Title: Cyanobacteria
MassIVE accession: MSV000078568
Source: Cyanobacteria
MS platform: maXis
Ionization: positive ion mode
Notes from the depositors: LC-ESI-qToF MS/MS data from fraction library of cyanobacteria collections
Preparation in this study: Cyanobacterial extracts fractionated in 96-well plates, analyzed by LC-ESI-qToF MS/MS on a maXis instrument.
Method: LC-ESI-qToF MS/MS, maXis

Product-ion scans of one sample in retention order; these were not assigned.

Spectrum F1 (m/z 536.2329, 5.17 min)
131.0483 56
162.9498 60
163.1582 61
273.0974 53
286.1008 76
321.0824 67
356.1038 50
357.1108 53
358.1256 59
362.0781 51
364.0809 85
372.1005 60
404.2199 65
426.5110 50
456.1847 61
474.1740 50
481.1860 51
518.2324 74
520.2231 133
533.2537 54
534.2238 725
536.2341 999

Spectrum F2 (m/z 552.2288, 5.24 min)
163.0634 49
193.1567 27
215.0543 36
241.0737 31
242.0772 94
244.0536 45
251.0328 40
302.1020 75
337.0693 187
338.0734 41
339.0625 64
340.0563 27
369.0599 28
378.0705 48
380.0728 33
503.1964 28
504.2039 45
534.2258 125
535.2225 37
536.2197 83
550.1967 138
552.2341 999

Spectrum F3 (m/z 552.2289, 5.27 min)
162.0970 17
214.0848 25
242.0779 49
302.0960 44
303.1038 22
337.0670 108
338.0743 44
339.0666 27
339.1189 18
350.8852 25
365.0695 20
369.0588 17
371.0556 18
378.0708 49
502.1955 23
504.1967 35
520.2040 29
534.2204 149
535.2258 74
536.2162 36
550.1965 166
552.2325 999

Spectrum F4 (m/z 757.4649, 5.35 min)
164.1153 49
167.0194 49
236.1700 46
301.1748 49
302.1808 81
307.2252 54
316.1392 50
363.2241 52
399.1417 53
458.7213 50
460.1974 54
479.2316 53
521.1117 52
574.3569 52
606.8596 54
615.7465 49
655.2932 51
711.2967 51
738.2466 50
744.2722 55
754.3947 53
757.4697 999

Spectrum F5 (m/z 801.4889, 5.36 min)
215.0963 75
263.1222 71
279.1924 83
287.1194 66
302.1824 75
313.1692 78
399.1377 61
407.1820 65
413.2609 68
454.1292 70
457.5413 71
520.2487 165
522.2381 107
551.3598 75
552.2209 71
688.3367 70
735.2916 73
794.0087 66
797.5527 138
798.1248 66
798.6478 63
801.4980 999

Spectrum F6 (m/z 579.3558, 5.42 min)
279.1916 240
280.1924 159
281.2016 98
283.1876 67
295.1463 69
301.1737 999
302.1782 79
313.1649 79
319.2204 68
321.1346 87
321.1765 177
321.2344 78
322.2447 87
323.2144 83
343.2075 66
355.1885 129
546.3030 93
562.3339 153
563.3340 108
576.3747 92
577.5076 68
579.3598 673

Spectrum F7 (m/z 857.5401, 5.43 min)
113.0633 32
301.1744 999
302.1764 237
303.1738 43
362.1027 37
369.1124 31
394.1637 32
503.3029 34
551.3716 32
557.3740 35
575.3170 45
577.3244 41
579.3607 105
580.3595 42
585.3685 32
597.3616 39
599.3217 40
601.2660 65
605.3168 29
605.3560 29
829.4418 32
857.5446 334

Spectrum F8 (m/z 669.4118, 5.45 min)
111.9611 24
171.0532 37
197.0943 28
279.1935 35
295.0237 27
295.1570 52
297.1710 28
301.1812 36
303.1569 27
335.2087 32
351.1985 28
379.1280 29
410.1468 28
413.2603 153
414.2658 30
415.1560 28
419.2211 50
448.1345 25
546.3664 26
588.3035 31
667.2307 28
669.4169 999

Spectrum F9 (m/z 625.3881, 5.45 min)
74.9572 25
172.0464 25
180.0019 28
186.0898 26
213.1245 30
215.1019 26
234.1859 23
263.1478 26
281.1376 23
295.1643 29
313.1797 27
369.1957 34
371.1601 44
402.1690 23
447.3933 28
551.3553 63
553.2864 24
557.3066 25
562.3350 27
580.3749 27
586.3342 26
625.3905 999

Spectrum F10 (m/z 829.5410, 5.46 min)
199.0451 57
299.1534 55
301.1728 245
351.0717 47
375.1624 47
400.1679 47
417.1495 51
513.2178 59
536.2304 50
550.2480 161
552.2344 59
572.8431 48
573.3416 999
574.2224 102
574.2654 56
574.3416 288
575.3415 120
577.1669 48
577.3319 57
578.3389 79
579.3607 170
579.4403 61

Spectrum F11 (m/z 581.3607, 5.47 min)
109.0988 23
116.8981 22
125.0511 32
139.0780 24
155.0649 22
171.0600 26
185.0976 32
188.0690 35
247.1089 29
256.9570 25
295.1572 51
301.1746 255
302.1800 25
305.1634 25
322.1764 25
331.1667 38
438.1718 32
536.1847 29
560.3792 32
577.4351 25
579.3575 82
581.3643 999

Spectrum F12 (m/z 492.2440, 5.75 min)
95.0596 18
95.8998 16
136.1065 18
277.2112 16
327.0215 20
340.8044 17
351.8077 18
357.1976 23
383.1545 16
407.1146 18
407.1728 21
421.2419 16
424.1800 25
442.2085 26
444.6793 18
447.1677 20
450.1192 16
460.2301 19
486.8129 16
490.2321 40
490.3009 20
492.2485 999

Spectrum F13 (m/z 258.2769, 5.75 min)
57.8898 51
111.0808 49
120.9810 42
121.0708 49
124.1228 47
127.0737 48
145.0179 42
147.1151 43
149.1304 40
158.9355 61
161.9050 50
165.1662 62
178.0558 51
185.0141 40
206.0992 46
207.1732 46
208.1828 47
213.0787 51
235.9289 46
256.2642 78
256.3014 217
258.2791 999

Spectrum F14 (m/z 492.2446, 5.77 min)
97.1001 12
136.0748 11
171.1238 11
215.1052 10
249.1406 11
252.1276 12
288.9247 21
294.1156 13
366.1515 13
367.1266 11
384.1617 15
401.2442 12
413.2691 18
414.2124 10
416.0250 10
447.1710 25
453.1588 13
460.2686 15
467.1158 12
489.2946 17
489.8557 11
492.2484 999

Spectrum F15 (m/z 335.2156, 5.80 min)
113.9625 78
123.1182 83
145.0225 63
157.0992 66
161.1310 77
175.1149 134
195.0995 78
202.1507 77
203.2048 71
207.0995 999
208.1025 199
209.1102 71
214.9158 69
231.2022 62
258.2777 77
263.9305 60
275.1209 74
277.2145 107
291.1811 62
295.1716 69
318.2134 77
333.1470 68

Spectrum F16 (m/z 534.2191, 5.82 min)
90.9752 77
138.9118 55
150.0677 59
158.9606 55
240.0647 72
316.8445 64
339.2593 63
357.1700 64
358.6649 65
363.1643 98
392.1081 69
392.1988 65
392.9243 57
398.8861 74
401.3924 54
429.1585 71
429.2451 62
486.9184 54
507.4420 55
531.3246 54
532.3126 67
534.2214 999

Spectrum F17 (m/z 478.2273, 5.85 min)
106.0665 76
128.9765 86
192.0394 108
197.1227 95
201.0739 82
219.1700 78
253.0640 88
259.1378 76
264.0467 80
295.0107 80
303.1299 84
360.9296 93
368.1036 114
392.2023 82
393.8003 97
399.1183 80
403.2043 76
422.2021 82
433.8463 80
438.6934 106
475.2736 132
478.2332 999

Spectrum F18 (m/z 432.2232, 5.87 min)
135.0020 41
202.1136 39
226.0560 39
227.9541 36
270.1059 36
272.2592 36
293.0584 36
296.2082 39
309.1155 47
310.1556 35
320.2540 35
330.1525 43
331.0101 50
331.2093 47
334.9141 39
339.2221 43
353.1861 46
366.8672 62
371.1889 41
429.3358 54
430.1809 58
432.2278 999

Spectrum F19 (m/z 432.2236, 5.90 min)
162.9396 14
167.0271 13
211.1102 15
218.8900 15
226.9490 33
241.1973 17
278.8966 13
296.1978 16
311.8613 16
319.7555 14
325.2273 15
351.3556 15
356.1845 16
387.1495 18
387.8351 13
410.4214 17
411.1435 13
429.2195 15
430.2039 14
430.2468 20
430.2857 14
432.2266 999

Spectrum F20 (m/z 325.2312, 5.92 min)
95.0090 58
95.0517 64
127.0375 67
127.0757 78
131.0846 78
151.0784 75
192.1826 67
193.0862 65
194.0967 74
197.0833 71
197.1056 62
201.0849 74
205.2008 71
228.9135 62
247.1621 60
259.1663 65
277.0913 61
285.2796 122
294.2666 99
295.1573 70
323.3170 84
325.2347 999

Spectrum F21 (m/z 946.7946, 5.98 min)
106.0213 95
219.9680 106
220.9796 111
385.1782 98
408.9476 260
410.9477 184
411.9427 161
414.9444 174
416.8572 100
444.9240 161
446.9203 170
448.9173 340
450.9134 118
480.9030 156
482.8980 768
483.9099 102
484.8973 999
485.9005 102
486.8074 95
486.8937 424
487.8937 134
488.8835 145

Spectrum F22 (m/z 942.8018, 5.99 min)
226.9544 108
260.0962 85
388.9778 78
408.9467 420
410.9419 170
412.9382 170
413.9447 78
425.1920 77
444.9260 136
446.9177 156
448.9171 347
450.9109 99
480.9017 420
481.8998 84
482.8963 999
483.8980 118
484.8931 726
485.8928 216
486.8897 245
487.0050 78
488.7987 84
500.9117 102

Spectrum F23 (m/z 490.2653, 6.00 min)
166.0970 8
185.0594 8
191.0335 8
192.1134 9
238.1864 7
343.2102 7
352.2807 7
365.1439 12
383.1543 11
413.2595 9
421.6939 9
422.6836 9
442.2008 11
443.1923 9
444.6987 8
444.7281 7
448.9236 10
452.9143 8
470.9409 9
473.2935 9
488.2983 8
490.2704 999

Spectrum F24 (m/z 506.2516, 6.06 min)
133.0654 704
165.1087 704
166.0717 803
188.1073 868
202.0994 803
213.0173 704
223.1002 655
229.1244 737
262.1482 655
293.0822 754
313.2723 688
377.2203 720
413.4996 819
424.8394 655
430.8002 999
432.0362 688
443.1982 786
449.2565 885
450.0457 704
469.9317 803
483.3360 655
504.1332 655

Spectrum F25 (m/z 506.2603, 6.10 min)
175.1333 11
177.1142 12
179.0744 12
179.1223 11
182.1261 13
210.1162 14
227.2128 12
232.0503 13
273.9074 12
320.1833 11
330.2365 11
376.2437 12
433.7430 12
441.7756 16
442.2693 16
444.1906 12
448.7892 13
468.1645 13
470.1569 12
476.3005 13
504.2633 22
506.2644 999

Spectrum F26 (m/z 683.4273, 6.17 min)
158.9629 50
172.0858 41
199.0946 41
226.9492 45
241.1788 46
247.2029 47
257.1071 42
265.9613 60
371.1594 89
391.1110 46
393.1249 41
396.2050 45
400.2526 41
465.0176 43
523.2814 74
537.1303 42
556.8141 47
616.8981 52
648.2614 46
679.4682 48
680.4902 74
683.4330 999

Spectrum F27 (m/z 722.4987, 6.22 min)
145.1206 172
153.0911 192
214.1197 172
222.1411 168
226.9486 287
273.1138 168
277.1147 188
281.1682 172
315.1599 184
342.7982 205
348.9871 192
369.8927 176
379.1558 205
397.0930 168
419.1893 172
439.8821 184
512.5156 188
549.4866 340
630.7520 176
685.3642 184
705.4896 217
722.5035 999

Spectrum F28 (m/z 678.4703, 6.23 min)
134.9848 461
188.9901 353
226.9546 369
229.1125 369
264.0369 400
271.0750 415
281.1915 346
291.2317 384
301.1475 353
317.0885 330
319.2185 338
389.7780 346
501.3088 300
617.6400 346
629.3582 330
641.3429 330
661.4259 353
661.4471 500
661.5139 300
663.4656 500
675.3296 300
678.4758 999

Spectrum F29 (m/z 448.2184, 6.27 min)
91.0529 51
133.1023 46
203.0230 56
214.9214 72
233.9184 60
243.0370 46
288.1289 60
306.0823 47
340.1430 55
349.1768 47
366.6997 46
381.3058 63
381.6751 62
385.2099 63
396.2131 53
420.2087 46
425.2254 53
428.2349 46
445.2876 62
446.2851 68
448.2233 999

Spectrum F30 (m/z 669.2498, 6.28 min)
201.1190 112
233.9701 97
307.2325 112
381.1271 126
392.1904 110
477.2263 99
491.2401 106
500.1754 196
505.2201 183
511.2270 154
532.2269 135
533.2100 154
539.2354 157
553.2434 143
554.2502 196
567.2167 247
569.2324 101
581.2010 110
582.2444 703
583.2502 300
667.2405 282
669.2555 999

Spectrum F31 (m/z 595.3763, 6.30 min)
168.0861 36
171.0535 35
177.1114 33
180.1464 38
186.0810 43
187.1097 33
199.0863 59
200.1126 42
221.0538 35
287.1500 33
303.9203 39
305.1463 34
348.1511 35
383.0995 42
462.9643 35
509.2696 73
510.2934 54
510.5980 44
545.9860 34
560.8699 39
562.2660 35
595.3815 999

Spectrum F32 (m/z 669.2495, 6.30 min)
296.9040 61
387.0636 60
493.2181 73
511.2397 57
524.2016 69
537.1940 70
539.2244 64
540.2252 110
553.2441 221
553.3772 71
554.2461 252
557.1901 59
565.2452 108
567.2211 191
568.2191 142
580.2228 69
581.2285 74
582.2489 434
583.2476 182
655.2378 55
667.2360 118
669.2537 999

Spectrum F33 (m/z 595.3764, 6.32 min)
107.0488 24
155.0629 19
180.0907 28
186.0933 20
199.0943 26
223.0948 20
227.1290 31
243.1239 21
261.1123 23
287.1506 20
327.0145 19
343.1233 20
350.2307 20
353.1981 25
398.1415 20
448.2711 24
510.2831 19
514.0362 28
523.2917 20
557.2523 23
593.6666 19
595.3826 999

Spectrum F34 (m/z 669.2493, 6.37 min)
133.1000 47
175.7895 48
211.0663 75
217.0801 51
335.1854 55
377.1317 45
430.2101 51
444.2216 46
495.7232 51
507.1994 44
531.2151 65
533.2211 57
553.2386 177
554.2436 88
555.2678 87
565.2589 69
566.2468 64
567.2290 114
568.2265 119
582.2465 177
583.2454 107
669.2576 999

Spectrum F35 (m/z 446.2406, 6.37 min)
107.0815 39
131.0848 32
147.1150 35
170.9261 42
207.0985 34
215.1461 35
225.0577 39
341.2047 40
344.2296 31
360.2115 31
365.1502 40
366.9399 34
385.1123 37
394.2387 38
397.2438 42
397.9979 40
400.1926 34
429.2776 47
432.2352 38
439.7069 31
443.2489 40
446.2430 999

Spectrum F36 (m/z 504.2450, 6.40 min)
432.2262 5
444.2285 9
445.2324 6
485.3506 7
486.3527 7
504.2502 999

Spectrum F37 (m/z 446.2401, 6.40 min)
152.1078 7
172.0442 6
189.1626 6
195.0992 5
197.1366 6
205.0614 7
228.7904 8
295.3697 6
306.8907 7
315.6620 6
323.1886 6
351.1620 7
357.9337 5
358.1634 6
368.2487 5
373.6690 7
385.8235 5
394.2494 7
395.2313 6
443.7729 5
444.7335 6
446.2436 999

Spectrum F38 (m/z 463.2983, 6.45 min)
111.0366 32
123.1158 32
156.0803 28
199.0937 31
215.0838 29
218.9019 26
220.9414 43
224.0526 28
267.1506 29
320.2220 35
338.1713 22
365.2071 29
377.1981 26
389.7190 27
391.2005 26
397.1009 24
412.1491 24
415.2013 30
448.2532 38
460.4007 55
463.3033 999

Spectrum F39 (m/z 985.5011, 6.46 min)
129.0578 105
200.0759 87
226.9561 98
359.2261 94
387.1419 81
443.8397 81
448.2448 164
499.1854 85
504.2470 999
505.2534 205
505.3004 81
506.2566 476
508.2592 152
564.8976 90
657.0475 111
670.4147 94
799.3347 85
864.4177 90
865.2780 122
914.9314 83
920.3333 85
942.9005 83

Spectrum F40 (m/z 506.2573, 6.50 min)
95.0479 26
149.1375 30
202.9266 26
204.1020 29
204.9417 30
303.9342 27
308.9127 38
380.1624 27
415.1933 29
426.1945 33
426.4862 29
433.3447 28
455.0291 28
456.2017 29
474.7159 30
480.4920 32
489.1689 33
489.2525 37
497.3152 32
497.3729 29
504.2478 980
506.2612 999

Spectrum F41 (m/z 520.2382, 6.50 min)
165.9923 20
180.9246 19
181.0826 20
186.0956 19
193.9693 21
260.2153 19
281.2049 28
348.9797 27
358.0804 20
359.2451 22
363.1675 23
385.1773 30
389.8880 25
418.2078 21
454.1635 24
454.3883 20
460.2191 32
486.7860 28
488.7332 25
517.3714 24
518.0681 24
520.2427 999

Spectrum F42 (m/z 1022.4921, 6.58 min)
520.2440 999
521.2469 508
522.2421 862
523.2440 243
524.2466 45

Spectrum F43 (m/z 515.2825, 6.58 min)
136.0799 122
147.0447 186
155.0231 274
164.0682 345
172.0477 119
182.0392 131
183.0195 270
185.0161 172
200.0518 141
236.2085 141
262.1497 128
280.1592 144
294.1744 223
295.1780 128
368.1656 123
406.2198 163
466.2346 999
467.2364 430
468.2339 581
498.2575 452
499.2637 194
500.2583 263

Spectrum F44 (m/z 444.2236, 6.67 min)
59.0432 11
136.1157 11
148.9918 10
209.1199 10
219.1760 10
230.9389 12
264.9304 12
280.0814 10
287.9568 11
303.0814 13
337.7687 11
350.1744 10
394.1361 10
399.3372 12
407.2411 14
408.2471 23
409.2565 17
439.2231 10
441.2661 31
441.7687 21
442.2653 13
444.2282 999

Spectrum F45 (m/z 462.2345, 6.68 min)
129.0579 41
129.9911 46
146.0668 83
153.9667 43
160.1118 44
220.1789 37
255.9598 44
281.1416 40
332.0794 44
337.1565 47
339.2297 44
340.1431 41
365.8923 60
379.1483 44
381.1739 39
389.2322 66
415.0556 38
459.2422 64
459.3104 47
460.2093 67
460.2645 63
462.2372 999

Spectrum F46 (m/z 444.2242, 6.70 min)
130.9300 7
186.0476 8
204.0605 8
210.0477 9
264.1028 6
272.0920 6
288.9235 8
319.9196 6
359.3962 6
376.2234 9
394.0177 6
407.2428 6
408.2508 7
409.2422 15
410.2239 20
412.2223 6
438.4477 7
441.2632 21
441.7619 6
442.0013 6
442.2599 9
444.2285 999

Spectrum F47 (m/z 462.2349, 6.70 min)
146.0789 16
189.0477 18
202.0375 16
211.0671 15
225.0280 15
255.9630 21
262.1486 16
279.1197 16
329.1699 17
337.1566 20
365.1884 16
379.1693 14
379.2258 17
380.1799 22
387.2049 18
431.8838 19
435.2405 18
443.2030 15
443.4293 16
451.2293 15
460.2025 64
462.2382 999

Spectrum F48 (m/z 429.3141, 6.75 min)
149.0235 67
151.1007 72
204.8888 72
208.9501 70
216.1195 69
224.9385 64
226.9497 116
227.1948 77
233.0701 88
246.1530 95
253.1053 75
316.1857 78
324.3169 65
329.6938 67
359.1322 103
370.8506 74
378.0060 67
410.7044 67
411.2571 67
426.7648 116
427.2603 75
429.3181 999

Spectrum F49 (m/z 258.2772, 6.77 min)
47.9690 58
111.0764 67
141.0875 73
144.0078 56
159.1712 59
165.1650 59
189.0844 73
189.1689 66
208.1853 69
216.9481 58
217.0800 67
219.0992 59
219.9514 53
256.2593 108
256.2972 61
258.2781 999

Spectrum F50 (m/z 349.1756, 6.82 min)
105.0686 58
120.0588 51
133.0655 61
150.0625 64
166.0999 50
197.9421 55
199.1620 56
220.1435 158
221.1129 81
221.1528 72
232.1864 83
261.1452 178
267.1375 66
271.0815 56
288.9266 62
301.1802 129
302.1706 59
302.2017 55
318.1561 64
330.8435 61
347.2166 124
349.1778 999

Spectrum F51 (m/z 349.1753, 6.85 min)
140.9317 46
158.9908 55
159.1163 59
160.1296 57
172.9410 69
195.0995 48
209.1345 59
220.1413 45
227.2069 56
235.1288 101
261.1430 83
262.1693 55
274.1909 42
284.1030 42
304.8167 60
332.2975 41
343.2485 59
347.2350 53
349.1768 999

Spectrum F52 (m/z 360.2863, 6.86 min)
105.0137 31
105.0707 209
119.0905 31
124.0896 29
138.0125 35
148.0742 50
151.1081 36
165.1730 48
174.1365 35
181.2007 31
185.0440 31
190.1159 64
191.1224 31
232.1740 45
260.2029 33
289.0862 30
318.6930 31
328.2635 999
329.2664 190
330.2146 32
330.2709 123
360.2857 109

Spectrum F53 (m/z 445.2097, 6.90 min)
141.1276 67
149.0281 65
155.0823 67
249.0869 54
270.0993 55
307.2113 59
308.9755 62
329.1081 60
335.0780 62
336.1098 101
338.0908 65
340.1427 999
341.1486 284
342.1427 49
362.1895 65
384.2142 68
429.3433 82
441.7748 95
443.2940 70
443.3275 65
445.2121 108

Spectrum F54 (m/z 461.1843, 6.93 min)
339.1353 98
356.1184 999
357.1198 322
358.1190 112
428.2113 66
429.2109 25
461.1890 82

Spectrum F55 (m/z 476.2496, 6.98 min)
133.0842 18
140.1461 23
145.9973 22
163.0732 32
193.0810 22
228.0989 18
241.2474 18
278.2018 18
279.2265 24
288.9236 19
337.2288 23
341.8968 18
355.1082 95
356.1123 25
357.1182 24
402.4740 20
409.0891 18
444.1830 219
445.1885 106
446.1850 37
474.3507 27
476.2546 999

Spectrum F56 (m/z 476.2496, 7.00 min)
101.0601 7
108.0889 8
137.0997 8
143.0518 11
147.0813 7
163.0742 29
199.0527 14
226.1280 7
226.9458 8
273.1797 7
278.2055 21
349.3815 7
356.1173 10
362.8743 7
408.2494 11
411.1520 7
433.2994 7
440.2805 9
444.1848 11
473.3496 12
474.3502 7
476.2553 999

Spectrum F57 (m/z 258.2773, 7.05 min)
88.0433 85
109.9194 77
113.1330 72
123.0803 78
165.1265 69
177.1456 77
185.1274 59
189.1651 110
217.0915 59
217.1414 57
256.1759 61
256.2639 152
256.3020 70
258.2778 999

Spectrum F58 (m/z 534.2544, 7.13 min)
158.9628 39
159.1159 37
200.0477 40
227.1194 49
237.9258 45
260.2022 38
265.9709 35
285.0391 43
311.7137 36
337.8048 38
370.8883 45
446.7836 41
452.6798 40
458.3420 43
464.2795 40
472.7791 53
503.3827 35
514.2739 40
531.3782 33
532.3397 35
532.3867 64
534.2566 999

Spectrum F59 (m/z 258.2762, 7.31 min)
80.0519 59
107.9646 66
123.0813 72
125.9854 66
127.0712 60
136.0853 51
137.1018 51
175.0696 49
181.1306 70
189.0912 59
196.0592 56
212.1988 52
214.9211 63
215.0758 49
236.9229 86
239.1399 73
240.2769 55
241.1446 49
242.0990 39
256.2601 140
258.2777 999

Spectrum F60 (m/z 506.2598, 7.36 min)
95.0866 50
111.1162 58
152.9483 50
163.0615 51
164.1078 229
179.0714 49
188.0718 53
192.1008 153
211.0668 62
267.0919 51
269.0308 54
293.1980 55
295.3113 60
314.1607 49
355.1861 58
404.1476 58
422.5084 81
438.2471 50
459.2800 53
485.1273 75
504.3164 91
506.2619 999
